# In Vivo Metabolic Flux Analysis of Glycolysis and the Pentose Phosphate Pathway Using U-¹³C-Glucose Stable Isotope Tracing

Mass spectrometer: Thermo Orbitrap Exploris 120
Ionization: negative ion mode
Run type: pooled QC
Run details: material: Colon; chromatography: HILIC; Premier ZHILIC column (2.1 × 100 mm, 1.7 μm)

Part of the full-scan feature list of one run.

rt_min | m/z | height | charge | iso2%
0.57 | 329.191 | 3.8e5 | 1 | 22
0.57 | 369.228 | 2.8e5 | - | -
0.57 | 270.117 | 2.2e5 | - | -
0.57 | 331.250 | 1.1e5 | 1 | -
0.57 | 271.094 | 6.2e4 | - | -
0.57 | 337.152 | 5.5e4 | - | -
0.57 | 356.255 | 5.1e4 | - | -
0.57 | 339.254 | 4.9e4 | - | -
0.57 | 332.059 | 4.6e4 | - | -
0.57 | 160.038 | 1.3e5 | - | -
0.57 | 222.113 | 3.9e4 | - | -
0.58 | 204.124 | 3.4e5 | 1 | -
0.58 | 159.103 | 1.3e5 | - | -
0.61 | 227.997 | 7.2e4 | - | -
0.61 | 363.218 | 4.3e4 | - | -
0.61 | 230.997 | 6.0e4 | - | -
0.61 | 377.148 | 4.0e4 | - | -
0.62 | 209.990 | 4.5e4 | - | -
0.63 | 202.018 | 5.4e4 | - | -
0.64 | 248.079 | 6.0e4 | - | -
0.64 | 260.096 | 4.0e4 | - | -
0.69 | 370.232 | 5.0e4 | - | -
0.69 | 214.072 | 4.3e4 | - | -
0.70 | 277.060 | 1.8e5 | 1 | 37
0.70 | 257.078 | 8.8e4 | 1 | -
0.71 | 247.028 | 1.3e5 | 1 | 6
0.71 | 207.012 | 1.2e5 | 1 | -
0.71 | 198.004 | 5.5e4 | - | -
0.73 | 162.903 | 7.7e4 | - | -
0.73 | 164.900 | 5.8e4 | - | -
0.74 | 173.987 | 1.7e5 | - | -
0.74 | 239.031 | 1.3e5 | 1 | -
0.74 | 178.054 | 6.4e4 | - | -
0.74 | 151.051 | 5.3e4 | - | -
0.74 | 199.007 | 4.8e4 | - | -
0.74 | 341.008 | 3.9e4 | - | -
0.74 | 174.023 | 2.3e5 | 1 | 5
0.74 | 222.028 | 4.0e4 | - | -
0.75 | 171.103 | 3.1e5 | 1 | -
0.75 | 230.049 | 5.9e4 | - | -
0.76 | 203.002 | 7.7e4 | - | -
0.76 | 228.045 | 6.3e4 | - | -
0.76 | 199.109 | 4.0e4 | - | -
0.78 | 303.138 | 4.3e4 | - | -
0.78 | 154.947 | 1.6e5 | - | -
0.78 | 196.994 | 6.5e4 | - | -
0.78 | 313.238 | 4.1e4 | 1 | -
0.79 | 200.014 | 1.9e5 | 1 | 5
0.79 | 172.958 | 9.5e4 | - | -
0.79 | 289.897 | 5.3e4 | - | -
0.79 | 255.239 | 4.0e4 | - | -
0.80 | 288.899 | 5.1e4 | - | -
0.82 | 182.046 | 1.9e5 | 1 | -
0.83 | 221.006 | 2.1e5 | 1 | 11
0.83 | 339.200 | 1.9e5 | 1 | -
0.83 | 325.184 | 1.6e5 | 1 | -
0.83 | 193.995 | 1.3e5 | 1 | 13
0.83 | 228.956 | 1.0e5 | - | -
0.83 | 243.044 | 9.6e4 | 1 | -
0.83 | 323.946 | 7.0e4 | - | -
0.83 | 337.205 | 5.6e4 | 1 | -
0.83 | 347.244 | 5.4e4 | 1 | -
0.83 | 210.945 | 3.3e5 | - | -
0.83 | 227.959 | 3.2e5 | 1 | -
0.83 | 339.986 | 3.0e5 | - | -
0.83 | 226.961 | 2.4e5 | - | -
0.83 | 278.967 | 2.2e5 | - | -
0.83 | 188.002 | 1.9e5 | - | -
0.83 | 245.029 | 1.9e5 | 1 | -
0.83 | 287.979 | 1.8e5 | - | -
0.83 | 286.982 | 1.8e5 | - | -
0.83 | 338.988 | 1.6e5 | - | -
0.83 | 279.081 | 1.1e5 | 1 | -
0.83 | 280.962 | 8.8e4 | - | -
0.83 | 216.034 | 8.5e4 | - | -
0.83 | 279.964 | 8.5e4 | - | -
0.83 | 182.971 | 6.5e4 | - | -
0.83 | 288.976 | 6.4e4 | - | -
0.83 | 391.992 | 6.2e4 | - | -
0.83 | 269.009 | 6.1e4 | - | -
0.83 | 300.949 | 5.8e4 | - | -
0.83 | 203.914 | 5.6e4 | - | -
0.83 | 261.003 | 5.6e4 | - | -
0.83 | 353.200 | 5.2e4 | 1 | -
0.83 | 253.032 | 5.0e4 | 1 | -
0.83 | 340.984 | 5.0e4 | - | -
0.83 | 297.975 | 4.8e4 | - | -
0.83 | 301.946 | 4.2e4 | - | -
0.83 | 155.002 | 4.2e4 | - | -
0.83 | 245.969 | 3.9e4 | - | -
0.84 | 192.981 | 8.0e4 | - | -
0.85 | 286.942 | 1.6e5 | - | -
0.85 | 285.126 | 7.9e4 | - | -
0.85 | 309.962 | 4.6e4 | - | -
0.86 | 209.853 | 3.7e5 | - | -
0.86 | 158.901 | 2.7e5 | - | -
0.86 | 211.850 | 1.4e5 | - | -
0.86 | 303.939 | 1.3e5 | - | -
0.86 | 155.907 | 1.2e5 | - | -
0.86 | 189.907 | 1.1e5 | - | -
